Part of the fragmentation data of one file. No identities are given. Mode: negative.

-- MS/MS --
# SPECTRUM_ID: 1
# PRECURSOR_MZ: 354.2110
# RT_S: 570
79.9562  19
157.9921  29
354.2150  100

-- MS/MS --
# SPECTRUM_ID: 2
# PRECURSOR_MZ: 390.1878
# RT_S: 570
157.9921  100

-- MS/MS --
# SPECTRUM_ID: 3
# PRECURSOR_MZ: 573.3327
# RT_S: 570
573.3248  100

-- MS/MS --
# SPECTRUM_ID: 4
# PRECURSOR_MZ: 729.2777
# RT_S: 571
236.9485  13
254.9592  8
269.2457  8
273.8744  7
279.2324  15
342.9905  8
371.0081  29
399.0011  21
416.9322  6
417.0094  100
683.2603  3

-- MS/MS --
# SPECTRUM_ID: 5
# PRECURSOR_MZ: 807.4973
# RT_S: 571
196.0362  5
255.2318  100
256.2350  6
282.2481  6
283.2504  6
284.2625  2
452.2689  43

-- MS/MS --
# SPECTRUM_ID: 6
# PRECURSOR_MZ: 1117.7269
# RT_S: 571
255.2321  51
283.2419  38
327.2334  100
452.2722  13
762.5014  16

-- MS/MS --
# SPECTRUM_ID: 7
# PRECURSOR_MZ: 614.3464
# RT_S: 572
44.9984  4
242.0751  3
285.2585  3
329.2481  100
554.3060  9

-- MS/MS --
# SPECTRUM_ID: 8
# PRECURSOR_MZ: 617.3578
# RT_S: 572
617.3550  100

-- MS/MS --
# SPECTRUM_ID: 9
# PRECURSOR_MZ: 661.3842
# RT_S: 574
96.9604  1
157.1244  1
661.3824  100

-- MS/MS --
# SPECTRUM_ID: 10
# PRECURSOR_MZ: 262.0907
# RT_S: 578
234.0960  1
247.0488  1
262.0905  100

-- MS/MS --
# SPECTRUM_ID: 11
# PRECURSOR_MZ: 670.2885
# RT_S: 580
130.9666  20
174.9562  100

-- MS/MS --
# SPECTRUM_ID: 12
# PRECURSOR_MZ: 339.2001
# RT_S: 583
183.0116  2
339.1997  100

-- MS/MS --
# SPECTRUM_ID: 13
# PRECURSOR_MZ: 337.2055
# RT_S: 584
96.9602  6
337.2053  100

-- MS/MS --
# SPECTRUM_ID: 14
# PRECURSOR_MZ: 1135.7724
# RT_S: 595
196.0382  2
259.2431  5
283.2636  34
303.2327  100
480.3092  9
766.5370  30

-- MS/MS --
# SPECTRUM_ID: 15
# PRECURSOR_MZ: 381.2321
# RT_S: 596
44.9987  1
96.9602  4
381.2312  100

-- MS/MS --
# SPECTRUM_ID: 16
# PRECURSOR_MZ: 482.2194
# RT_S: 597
44.9984  15
112.9859  100
157.9925  3

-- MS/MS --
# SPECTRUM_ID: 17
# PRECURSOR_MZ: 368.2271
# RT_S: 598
44.9978  6
79.9575  26
157.9917  100

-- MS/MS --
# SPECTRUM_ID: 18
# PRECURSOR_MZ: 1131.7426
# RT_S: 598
140.0119  2
255.2378  32
283.2446  20
327.2345  100
452.2762  7
762.5011  32

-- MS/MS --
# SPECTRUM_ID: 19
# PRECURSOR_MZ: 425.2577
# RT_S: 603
96.9602  3
425.2573  100

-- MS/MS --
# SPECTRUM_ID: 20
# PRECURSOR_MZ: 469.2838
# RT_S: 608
96.9601  2
469.2835  100

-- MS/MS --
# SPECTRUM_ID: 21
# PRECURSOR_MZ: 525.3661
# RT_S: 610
61.9874  27
112.9847  24
144.0761  10
152.9951  50
226.2179  22
258.1420  16
328.9980  13
336.2624  60
347.0149  74
354.2713  100
461.0977  40
465.3156  23
469.2091  23
481.3834  23

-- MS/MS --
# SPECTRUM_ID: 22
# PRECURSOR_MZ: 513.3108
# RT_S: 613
61.9876  1
96.9604  1
112.9845  1
205.1957  1
291.1567  1
303.2368  2
328.9249  1
341.8768  1
463.0469  1
495.2584  1
513.3093  100

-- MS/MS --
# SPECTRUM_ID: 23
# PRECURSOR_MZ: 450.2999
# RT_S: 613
44.9989  14
61.9893  1
116.9270  1
121.9993  1
140.0118  10
152.9946  2
196.0391  24
253.2554  15
271.0408  2
314.8790  1
389.2455  4
414.1845  2
414.8232  3
450.2998  100

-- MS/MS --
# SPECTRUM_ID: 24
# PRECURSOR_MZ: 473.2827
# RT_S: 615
473.2825  100

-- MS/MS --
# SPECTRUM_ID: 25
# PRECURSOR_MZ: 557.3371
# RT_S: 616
96.9595  1
473.2837  3
557.3362  100

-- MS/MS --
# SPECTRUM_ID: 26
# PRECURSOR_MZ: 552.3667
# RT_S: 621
44.9984  5
168.0422  2
492.3456  100

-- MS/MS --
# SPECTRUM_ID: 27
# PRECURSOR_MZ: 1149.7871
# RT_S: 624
140.0121  2
259.2435  5
283.2639  34
303.2323  100
480.3089  9
766.5497  20

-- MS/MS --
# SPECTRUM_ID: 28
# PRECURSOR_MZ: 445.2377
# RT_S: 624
61.9881  48
68.9954  22
112.9855  100
445.2431  2

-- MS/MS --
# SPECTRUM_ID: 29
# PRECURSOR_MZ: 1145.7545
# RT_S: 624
140.0119  4
196.0386  3
229.1952  4
255.2321  59
283.2426  33
327.2323  100
434.2646  3
452.2769  16
762.5065  37
763.5020  3

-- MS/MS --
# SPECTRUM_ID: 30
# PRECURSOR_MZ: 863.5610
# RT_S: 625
152.9950  5
196.0387  7
241.0145  5
281.2430  7
283.2369  3
283.2634  100
303.2314  5
304.2351  2
419.2534  5
480.2958  40
863.5630  23

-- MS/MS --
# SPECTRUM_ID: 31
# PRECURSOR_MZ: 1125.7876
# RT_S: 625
198.0769  3
208.1295  3
279.2326  100
281.2497  9
283.2654  27
307.2630  3
480.3156  7
742.4747  2
742.5068  2
742.5385  29

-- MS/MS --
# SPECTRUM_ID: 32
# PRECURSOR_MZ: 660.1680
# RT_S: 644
511.1599  9
526.1864  8
570.1727  100

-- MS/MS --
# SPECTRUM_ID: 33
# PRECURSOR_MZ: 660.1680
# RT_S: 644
511.1595  9
526.1857  9
570.1721  100

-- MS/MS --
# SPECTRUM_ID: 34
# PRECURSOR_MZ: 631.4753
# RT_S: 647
113.0236  4
299.1737  2
299.2002  100

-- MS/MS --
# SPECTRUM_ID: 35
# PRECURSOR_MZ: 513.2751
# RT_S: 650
45.0001  5
112.9867  14
116.9281  3
157.9921  8
241.2447  2
260.9963  2
298.2626  2
349.2505  6
396.2588  9
398.2791  7
419.2935  3
449.2841  2
449.3034  14
513.2759  100

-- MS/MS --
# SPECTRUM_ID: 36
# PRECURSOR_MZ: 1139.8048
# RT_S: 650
279.2325  100
281.2482  9
283.2644  30
480.3094  6
742.5391  30

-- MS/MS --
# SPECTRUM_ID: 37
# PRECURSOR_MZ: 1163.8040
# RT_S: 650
259.2431  5
283.2638  36
303.2325  100
480.3138  7
766.5443  26

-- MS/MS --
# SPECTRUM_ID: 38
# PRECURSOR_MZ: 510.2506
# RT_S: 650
44.9985  15
112.9860  100
157.9921  3
177.9026  3
398.2685  2
414.1904  3

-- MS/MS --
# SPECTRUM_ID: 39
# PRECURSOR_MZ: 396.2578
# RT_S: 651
40.0193  1
61.9891  9
79.9575  9
80.9636  1
156.9899  1
157.9660  1
157.9922  26
184.0070  2
185.0147  3
311.2026  2
396.2568  100

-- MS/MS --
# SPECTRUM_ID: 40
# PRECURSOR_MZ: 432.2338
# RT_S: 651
61.9877  3
157.9921  100
163.9139  3
179.9063  3
414.1862  16

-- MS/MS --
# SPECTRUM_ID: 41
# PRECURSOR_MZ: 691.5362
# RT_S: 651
44.9987  7
627.4811  4
627.5221  21
645.5303  100

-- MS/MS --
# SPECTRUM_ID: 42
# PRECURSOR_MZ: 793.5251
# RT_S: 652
157.9911  49
256.2258  22
269.2471  6
270.2565  7
279.2320  9
281.2528  10
283.2641  39
284.2662  16
303.2291  9
329.2491  39
330.2473  19
331.2603  8
396.2213  12
396.2552  100

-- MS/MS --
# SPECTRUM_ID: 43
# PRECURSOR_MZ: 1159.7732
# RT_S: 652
255.2330  51
283.2192  2
283.2420  21
327.2327  100
452.2754  17
762.4349  2
762.5016  41

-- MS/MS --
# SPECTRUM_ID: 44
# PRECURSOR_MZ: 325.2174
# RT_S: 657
149.0973  100
175.1132  17
183.0116  3

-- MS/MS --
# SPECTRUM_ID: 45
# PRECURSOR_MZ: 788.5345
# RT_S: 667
140.0119  7
152.9957  17
196.0379  6
229.1961  5
279.2213  3
281.2093  2
281.2484  100
283.2557  78
327.2322  91
417.2307  2
419.2206  9
437.2663  10
478.2689  6
701.4897  8

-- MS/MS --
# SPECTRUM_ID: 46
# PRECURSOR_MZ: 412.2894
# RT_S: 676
79.9571  2
158.9997  6
412.2874  100

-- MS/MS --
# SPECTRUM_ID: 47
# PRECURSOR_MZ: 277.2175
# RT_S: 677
162.9546  1
233.1555  1
277.2169  100

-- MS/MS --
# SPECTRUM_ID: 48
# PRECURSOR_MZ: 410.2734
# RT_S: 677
79.9565  41
157.9939  100
392.2314  56

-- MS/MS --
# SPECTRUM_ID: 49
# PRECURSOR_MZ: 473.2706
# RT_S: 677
61.9886  100
112.9857  11
311.2010  10
323.1971  7

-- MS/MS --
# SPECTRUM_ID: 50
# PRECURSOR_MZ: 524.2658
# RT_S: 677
44.9984  14
68.9964  2
112.9859  100
157.9947  6
410.2688  2

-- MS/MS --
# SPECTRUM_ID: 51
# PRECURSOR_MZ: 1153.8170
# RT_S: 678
279.2328  100
280.2388  3
281.2474  6
283.2645  32
480.3096  3
742.5386  27
742.5624  2
743.5426  4

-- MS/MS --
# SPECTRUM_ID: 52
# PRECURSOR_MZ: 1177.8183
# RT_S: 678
196.0383  2
259.2432  4
283.2642  35
303.2327  100
462.2979  2
480.3049  4
766.5291  15

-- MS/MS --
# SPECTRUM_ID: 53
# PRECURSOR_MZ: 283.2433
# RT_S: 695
195.1373  15
209.0655  100
